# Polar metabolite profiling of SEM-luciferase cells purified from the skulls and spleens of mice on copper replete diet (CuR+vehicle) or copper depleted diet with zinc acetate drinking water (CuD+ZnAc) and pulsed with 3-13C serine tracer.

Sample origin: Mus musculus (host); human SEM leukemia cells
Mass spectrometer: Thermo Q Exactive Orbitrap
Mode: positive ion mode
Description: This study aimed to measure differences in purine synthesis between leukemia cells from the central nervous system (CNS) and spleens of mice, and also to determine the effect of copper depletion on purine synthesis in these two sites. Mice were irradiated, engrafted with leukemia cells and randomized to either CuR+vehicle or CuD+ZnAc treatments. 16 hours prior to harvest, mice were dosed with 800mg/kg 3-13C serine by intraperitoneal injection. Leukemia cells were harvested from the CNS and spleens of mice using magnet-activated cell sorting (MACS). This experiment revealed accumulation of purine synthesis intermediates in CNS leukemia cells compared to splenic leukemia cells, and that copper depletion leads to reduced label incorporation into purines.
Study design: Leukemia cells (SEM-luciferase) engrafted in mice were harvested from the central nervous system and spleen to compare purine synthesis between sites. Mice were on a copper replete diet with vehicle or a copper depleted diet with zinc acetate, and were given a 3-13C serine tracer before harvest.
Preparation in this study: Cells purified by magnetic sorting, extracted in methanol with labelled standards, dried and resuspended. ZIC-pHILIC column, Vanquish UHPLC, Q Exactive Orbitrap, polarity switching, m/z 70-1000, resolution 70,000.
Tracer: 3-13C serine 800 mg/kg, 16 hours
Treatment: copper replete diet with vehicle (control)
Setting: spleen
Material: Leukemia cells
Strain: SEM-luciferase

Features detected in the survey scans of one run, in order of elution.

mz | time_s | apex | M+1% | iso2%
230.170 | 127 | 1.3e6 | - | -
309.215 | 127 | 1.1e6 | - | -
399.336 | 127 | 9.8e5 | - | -
496.775 | 127 | 7.6e5 | - | -
275.223 | 127 | 6.6e5 | - | -
192.137 | 127 | 5.6e5 | - | -
288.218 | 127 | 4.8e5 | - | -
296.231 | 127 | 3.7e5 | - | -
371.307 | 128 | 1.4e6 | - | -
348.048 | 128 | 1.0e6 | - | -
592.355 | 128 | 8.0e5 | - | -
415.231 | 128 | 7.2e5 | - | -
368.700 | 128 | 6.2e5 | - | -
445.026 | 128 | 5.4e5 | - | -
328.096 | 128 | 5.1e5 | - | -
144.927 | 128 | 5.0e5 | - | -
332.317 | 128 | 4.6e5 | - | -
396.289 | 128 | 4.6e5 | - | -
236.043 | 128 | 3.8e5 | - | -
534.278 | 128 | 3.7e5 | - | -
340.194 | 128 | 3.7e5 | - | -
295.200 | 129 | 6.3e5 | - | -
490.256 | 129 | 6.0e5 | - | -
123.080 | 129 | 5.0e5 | - | -
482.331 | 129 | 4.7e5 | - | -
411.200 | 129 | 4.7e5 | - | -
175.147 | 129 | 4.1e5 | - | -
310.210 | 129 | 3.9e5 | - | -
414.299 | 129 | 3.3e5 | - | -
820.589 | 129 | 2.9e5 | - | -
456.254 | 130 | 1.2e6 | - | -
416.263 | 130 | 1.1e6 | - | -
460.285 | 130 | 1.1e6 | - | -
446.234 | 130 | 9.8e5 | - | -
504.307 | 130 | 8.9e5 | - | -
342.248 | 130 | 8.1e5 | - | -
209.152 | 130 | 6.8e5 | - | -
163.132 | 130 | 6.6e5 | - | -
242.170 | 130 | 6.4e5 | - | -
258.162 | 130 | 6.4e5 | - | -
386.271 | 130 | 5.8e5 | - | -
208.168 | 130 | 5.8e5 | - | -
430.240 | 130 | 5.6e5 | - | -
304.288 | 130 | 4.4e5 | - | -
250.172 | 130 | 4.2e5 | - | -
211.094 | 130 | 3.0e5 | - | -
314.221 | 131 | 1.3e6 | - | -
198.148 | 131 | 1.3e6 | - | -
316.234 | 131 | 1.2e6 | - | -
402.211 | 131 | 1.1e6 | - | -
372.240 | 131 | 1.1e6 | - | -
216.192 | 131 | 8.9e5 | - | -
237.165 | 131 | 7.4e5 | - | -
367.177 | 131 | 7.0e5 | - | -
360.257 | 131 | 6.7e5 | - | -
216.156 | 131 | 6.6e5 | - | -
453.317 | 131 | 6.1e5 | - | -
459.253 | 131 | 6.0e5 | - | -
265.157 | 131 | 6.0e5 | - | -
224.025 | 131 | 5.9e5 | - | -
384.255 | 131 | 4.5e5 | - | -
247.082 | 131 | 4.1e5 | - | -
231.166 | 131 | 3.8e5 | - | -
310.099 | 131 | 3.4e5 | - | -
328.219 | 132 | 1.1e6 | - | -
384.203 | 132 | 1.0e6 | - | -
98.071 | 132 | 8.2e5 | - | -
412.232 | 132 | 7.8e5 | - | -
415.367 | 132 | 3.5e5 | - | -
455.223 | 132 | 3.3e5 | - | -
73.076 | 134 | 1.3e6 | - | -
666.234 | 134 | 6.4e5 | - | -
146.117 | 134 | 5.5e5 | - | -
283.020 | 134 | 4.8e5 | - | -
868.623 | 134 | 4.7e5 | - | -
158.164 | 134 | 4.6e5 | - | -
358.242 | 134 | 3.8e5 | - | -
748.496 | 134 | 2.9e5 | - | -
125.015 | 135 | 5.5e5 | - | -
135.101 | 135 | 4.8e5 | - | -
164.073 | 135 | 4.4e5 | - | -
284.197 | 136 | 1.3e6 | - | -
226.077 | 136 | 6.9e5 | - | -
120.080 | 136 | 6.0e5 | - | -
207.055 | 136 | 5.6e5 | - | -
195.076 | 136 | 5.5e5 | - | -
731.508 | 136 | 3.0e5 | - | -
431.011 | 137 | 8.6e5 | - | -
193.143 | 137 | 6.1e5 | - | -
254.088 | 137 | 5.2e5 | - | -
202.085 | 137 | 4.3e5 | - | -
368.209 | 137 | 2.6e5 | - | -
240.148 | 138 | 8.9e5 | - | -
332.229 | 138 | 7.6e5 | - | -
219.110 | 138 | 4.0e5 | - | -
797.556 | 138 | 3.7e5 | - | -
829.524 | 138 | 3.5e5 | - | -
330.250 | 138 | 3.0e5 | - | -
619.129 | 138 | 2.9e5 | - | -
368.297 | 139 | 3.2e5 | - | -
72.080 | 139 | 2.7e5 | - | -
208.014 | 140 | 5.7e5 | - | -
788.512 | 140 | 3.4e5 | - | -
274.193 | 140 | 3.2e5 | - | -
324.203 | 140 | 3.2e5 | - | -
184.132 | 140 | 2.8e5 | - | -
90.176 | 140 | 2.7e5 | - | -
718.504 | 140 | 2.6e5 | - | -
196.096 | 142 | 1.3e6 | - | -
252.072 | 142 | 8.1e5 | - | -
314.169 | 142 | 6.6e5 | - | -
136.075 | 142 | 4.6e5 | - | -
174.148 | 142 | 4.5e5 | - | -
156.138 | 142 | 4.5e5 | - | -
156.080 | 142 | 4.5e5 | - | -
152.070 | 142 | 3.5e5 | - | -
306.252 | 142 | 3.1e5 | - | -
164.066 | 142 | 3.0e5 | - | -
350.310 | 142 | 2.9e5 | - | -
310.237 | 142 | 2.7e5 | - | -
212.147 | 143 | 7.4e5 | - | -
177.112 | 143 | 5.9e5 | - | -
366.057 | 143 | 5.9e5 | - | -
182.164 | 143 | 4.0e5 | - | -
255.200 | 143 | 3.9e5 | - | -
558.165 | 143 | 3.7e5 | - | -
290.242 | 143 | 3.4e5 | - | -
286.191 | 143 | 3.3e5 | - | -
282.270 | 143 | 3.2e5 | - | -
213.085 | 143 | 2.8e5 | - | -
274.266 | 144 | 5.2e5 | - | -
217.101 | 144 | 3.7e5 | - | -
370.312 | 145 | 2.8e5 | - | -
285.219 | 145 | 2.6e5 | - | -
97.076 | 145 | 2.3e5 | - | -
246.237 | 146 | 7.8e5 | - | -
90.091 | 146 | 2.5e5 | - | -
190.097 | 148 | 4.2e5 | - | -
453.317 | 148 | 3.2e5 | - | -
149.070 | 150 | 1.1e6 | - | -
119.089 | 150 | 5.1e5 | - | -
300.278 | 150 | 4.6e5 | - | -
124.075 | 150 | 4.6e5 | - | -
75.055 | 150 | 4.0e5 | - | -
182.092 | 150 | 3.4e5 | - | -
188.127 | 150 | 3.3e5 | - | -
176.139 | 150 | 3.3e5 | - | -
767.546 | 150 | 2.9e5 | - | -
725.525 | 150 | 2.9e5 | - | -
614.450 | 150 | 2.5e5 | - | -
424.341 | 150 | 2.5e5 | - | -
203.061 | 150 | 2.0e5 | - | -
304.200 | 151 | 7.5e5 | - | -
126.102 | 151 | 7.2e5 | - | -
308.941 | 151 | 4.9e5 | - | -
841.595 | 151 | 3.7e5 | - | -
771.539 | 151 | 3.4e5 | - | -
570.423 | 151 | 3.0e5 | - | -
116.106 | 151 | 2.4e5 | - | -
196.154 | 152 | 6.2e5 | - | -
253.122 | 152 | 6.0e5 | - | -
284.925 | 152 | 5.9e5 | - | -
445.357 | 152 | 5.0e5 | - | -
514.898 | 152 | 4.9e5 | - | -
104.070 | 152 | 4.3e5 | - | -
192.068 | 152 | 3.4e5 | - | -
142.122 | 152 | 3.4e5 | - | -
397.357 | 152 | 3.2e5 | - | -
706.558 | 152 | 3.1e5 | - | -
155.106 | 152 | 2.7e5 | - | -
719.545 | 152 | 2.6e5 | - | -
172.096 | 152 | 2.6e5 | - | -
461.181 | 152 | 2.2e5 | - | -
470.267 | 152 | 2.2e5 | - | -
168.122 | 153 | 1.1e6 | - | -
170.117 | 153 | 7.2e5 | - | -
475.045 | 153 | 6.5e5 | - | -
173.078 | 153 | 3.6e5 | - | -
270.147 | 153 | 3.5e5 | - | -
845.627 | 153 | 2.8e5 | - | -
291.243 | 153 | 2.7e5 | - | -
90.177 | 153 | 2.6e5 | - | -
448.337 | 153 | 2.4e5 | - | -
299.150 | 153 | 2.4e5 | - | -
784.457 | 153 | 2.1e5 | - | -
218.208 | 154 | 8.1e5 | - | -
89.059 | 154 | 4.1e5 | - | -
443.279 | 154 | 2.9e5 | - | -
428.359 | 155 | 5.1e5 | - | -
100.075 | 155 | 2.9e5 | - | -
298.085 | 157 | 1.1e6 | - | -
87.091 | 157 | 7.0e5 | - | -
98.071 | 158 | 1.4e6 | - | -
504.857 | 158 | 5.0e5 | - | -
298.174 | 158 | 4.3e5 | - | -
170.044 | 158 | 3.0e5 | - | -
164.066 | 158 | 2.6e5 | - | -
294.106 | 158 | 2.4e5 | - | -
585.192 | 158 | 2.2e5 | - | -
152.106 | 158 | 2.1e5 | - | -
665.430 | 159 | 3.3e5 | - | -
429.264 | 159 | 3.3e5 | - | -
456.891 | 159 | 2.7e5 | - | -
558.164 | 159 | 2.4e5 | - | -
186.148 | 159 | 2.4e5 | - | -
775.572 | 159 | 2.3e5 | - | -
707.508 | 159 | 2.1e5 | - | -
208.152 | 160 | 4.9e5 | - | -
814.656 | 160 | 2.6e5 | - | -
221.096 | 160 | 2.4e5 | - | -
473.249 | 161 | 2.6e5 | - | -
95.060 | 161 | 2.6e5 | - | -
250.172 | 161 | 2.3e5 | - | -
313.131 | 161 | 2.1e5 | - | -
134.081 | 162 | 2.8e5 | - | -
221.119 | 162 | 2.8e5 | - | -
646.367 | 162 | 2.5e5 | - | -
158.096 | 162 | 2.5e5 | - | -
111.055 | 162 | 2.5e5 | - | -
155.081 | 163 | 7.4e5 | - | -
254.154 | 165 | 3.9e5 | - | -
216.156 | 165 | 2.5e5 | - | -
219.054 | 165 | 2.2e5 | - | -
109.101 | 165 | 2.1e5 | - | -
243.092 | 166 | 2.7e5 | - | -
774.603 | 166 | 2.3e5 | - | -
170.092 | 167 | 9.5e5 | - | -
229.150 | 167 | 5.9e5 | - | -
165.113 | 167 | 4.3e5 | - | -
110.071 | 167 | 4.1e5 | - | -
166.097 | 167 | 4.1e5 | - | -
488.859 | 167 | 3.2e5 | - | -
190.107 | 167 | 2.9e5 | - | -
314.169 | 167 | 2.7e5 | - | -
290.259 | 167 | 2.6e5 | - | -
172.152 | 167 | 2.1e5 | - | -
268.110 | 167 | 1.9e5 | - | -
424.340 | 167 | 1.9e5 | - | -
900.831 | 169 | 9.2e5 | 37 | 35
153.065 | 169 | 5.8e5 | - | -
894.823 | 169 | 4.1e5 | - | -
144.065 | 169 | 3.6e5 | - | -
250.122 | 169 | 3.1e5 | - | -
150.026 | 169 | 2.5e5 | - | -
154.049 | 169 | 2.5e5 | - | -
155.106 | 169 | 2.3e5 | - | -
138.054 | 169 | 2.2e5 | - | -
207.015 | 170 | 3.2e5 | - | -
274.132 | 170 | 2.5e5 | - | -
910.821 | 171 | 5.6e5 | - | -
498.849 | 171 | 4.2e5 | - | -
204.121 | 171 | 4.0e5 | - | -
244.148 | 171 | 3.0e5 | - | -
877.889 | 171 | 2.7e5 | - | -
868.858 | 173 | 1.0e6 | 43 | 26
905.866 | 173 | 5.4e5 | - | -
250.087 | 173 | 5.2e5 | - | -
475.975 | 173 | 4.8e5 | - | -
261.123 | 173 | 3.6e5 | - | -
279.049 | 173 | 3.3e5 | - | -
104.106 | 173 | 2.6e5 | - | -
74.060 | 173 | 2.2e5 | - | -
506.224 | 173 | 2.0e5 | - | -
126.054 | 173 | 1.8e5 | - | -
209.100 | 174 | 6.9e5 | - | -
231.079 | 174 | 4.3e5 | - | -
192.086 | 174 | 3.9e5 | - | -
239.134 | 174 | 3.4e5 | - | -
517.272 | 174 | 2.0e5 | - | -
449.942 | 175 | 9.6e5 | 25 | -
114.127 | 175 | 4.5e5 | - | -
255.200 | 175 | 3.0e5 | - | -
158.117 | 175 | 2.6e5 | - | -
148.096 | 175 | 2.5e5 | - | -
797.556 | 175 | 2.5e5 | - | -
852.860 | 175 | 2.3e5 | - | -
905.565 | 175 | 2.3e5 | - | -
112.075 | 175 | 2.2e5 | - | -
193.001 | 175 | 2.1e5 | - | -
132.065 | 175 | 2.0e5 | - | -
222.218 | 175 | 2.0e5 | - | -
269.203 | 175 | 1.9e5 | - | -
112.095 | 175 | 1.7e5 | - | -
474.983 | 176 | 7.2e5 | - | -
232.161 | 176 | 4.4e5 | - | -
523.921 | 176 | 4.0e5 | - | -
358.351 | 176 | 3.3e5 | - | -
89.842 | 176 | 2.6e5 | - | -
186.148 | 176 | 2.2e5 | - | -
496.909 | 176 | 2.1e5 | - | -
820.590 | 176 | 1.7e5 | - | -
836.885 | 177 | 1.2e6 | 39 | 26
147.076 | 177 | 6.9e5 | - | -
252.103 | 177 | 4.8e5 | - | -
486.975 | 177 | 4.7e5 | - | -
428.926 | 177 | 3.2e5 | - | -
234.129 | 177 | 3.1e5 | - | -
233.146 | 177 | 2.9e5 | - | -
111.493 | 177 | 2.7e5 | - | -
350.289 | 177 | 2.6e5 | - | -
347.086 | 177 | 2.5e5 | - | -
112.039 | 177 | 1.9e5 | - | -
379.229 | 177 | 1.6e5 | - | -
396.177 | 178 | 2.7e5 | - | -
628.348 | 178 | 2.6e5 | - | -
780.558 | 178 | 2.6e5 | - | -
754.536 | 178 | 2.4e5 | - | -
468.360 | 178 | 2.3e5 | - | -
237.191 | 178 | 2.3e5 | - | -
458.280 | 178 | 2.2e5 | - | -
227.099 | 178 | 2.2e5 | - | -
445.698 | 178 | 2.0e5 | - | -
558.315 | 178 | 1.9e5 | - | -
584.322 | 178 | 1.9e5 | - | -
412.298 | 179 | 1.0e6 | 33 | -
672.374 | 179 | 2.6e5 | - | -
299.150 | 179 | 2.2e5 | - | -
240.097 | 181 | 9.1e5 | - | -
276.171 | 181 | 7.5e5 | - | -
139.086 | 181 | 4.4e5 | - | -
121.039 | 181 | 4.0e5 | - | -
137.070 | 181 | 3.7e5 | - | -
156.065 | 181 | 2.5e5 | - | -
85.028 | 181 | 2.4e5 | - | -
793.525 | 181 | 2.2e5 | - | -
136.021 | 181 | 2.1e5 | - | -
305.145 | 181 | 1.8e5 | - | -
203.061 | 181 | 1.8e5 | - | -
445.910 | 182 | 4.9e5 | - | -
139.050 | 182 | 3.6e5 | - | -
449.955 | 182 | 3.0e5 | - | -
424.340 | 182 | 2.7e5 | - | -
242.095 | 182 | 2.6e5 | - | -
72.080 | 182 | 2.5e5 | - | -
398.304 | 182 | 1.8e5 | - | -
750.375 | 183 | 3.6e5 | - | -
650.361 | 183 | 2.6e5 | - | -
377.214 | 184 | 1.6e5 | - | -
445.978 | 185 | 7.2e5 | - | -
740.431 | 185 | 2.5e5 | - | -
72.049 | 185 | 1.9e5 | - | -
201.086 | 185 | 1.7e5 | - | -
403.096 | 186 | 2.5e5 | - | -
533.353 | 186 | 2.5e5 | - | -
216.193 | 186 | 2.5e5 | - | -
446.208 | 186 | 1.7e5 | - | -
843.918 | 188 | 4.6e5 | - | -
332.317 | 188 | 3.0e5 | - | -
197.128 | 189 | 7.9e5 | - | -
649.349 | 189 | 2.6e5 | - | -
614.450 | 189 | 2.2e5 | - | -
489.331 | 189 | 1.5e5 | - | -
142.086 | 189 | 1.5e5 | - | -
87.286 | 189 | 1.5e5 | - | -
140.081 | 190 | 1.2e6 | - | -
98.071 | 190 | 1.2e6 | - | -
122.071 | 190 | 1.1e6 | - | -
791.936 | 190 | 8.3e5 | - | -
136.086 | 190 | 7.4e5 | - | -
110.071 | 190 | 6.9e5 | - | -
154.097 | 190 | 6.2e5 | - | -
85.076 | 190 | 5.4e5 | - | -
168.011 | 190 | 5.0e5 | - | -
166.097 | 190 | 4.8e5 | - | -
126.066 | 190 | 4.0e5 | - | -
845.411 | 190 | 3.7e5 | - | -
290.077 | 190 | 3.2e5 | - | -
95.060 | 190 | 3.0e5 | - | -
190.107 | 190 | 2.8e5 | - | -
111.055 | 190 | 2.4e5 | - | -
446.003 | 190 | 2.1e5 | - | -
144.065 | 190 | 2.0e5 | - | -
319.007 | 190 | 1.9e5 | - | -
751.514 | 190 | 1.9e5 | - | -
792.558 | 190 | 1.9e5 | - | -
168.065 | 190 | 1.8e5 | - | -
195.076 | 190 | 1.7e5 | - | -
198.087 | 191 | 3.0e5 | - | -
436.907 | 191 | 2.6e5 | - | -
117.102 | 191 | 2.1e5 | - | -
790.530 | 191 | 1.8e5 | - | -
794.537 | 191 | 1.8e5 | - | -
84.396 | 191 | 1.6e5 | - | -
87.063 | 191 | 1.4e5 | - | -
71.939 | 192 | 5.8e5 | - | -
71.938 | 192 | 4.3e5 | - | -
389.238 | 192 | 3.2e5 | - | -
150.026 | 192 | 2.8e5 | - | -
459.041 | 192 | 2.8e5 | - | -
428.224 | 192 | 2.6e5 | - | -
72.050 | 192 | 2.6e5 | - | -
109.101 | 192 | 2.0e5 | - | -
343.097 | 193 | 3.2e5 | - | -
859.575 | 193 | 1.6e5 | - | -
222.119 | 193 | 1.5e5 | - | -
556.408 | 193 | 1.3e5 | - | -
190.049 | 194 | 6.0e5 | - | -
256.221 | 194 | 2.1e5 | - | -
905.566 | 194 | 1.9e5 | - | -
258.072 | 196 | 6.3e5 | - | -
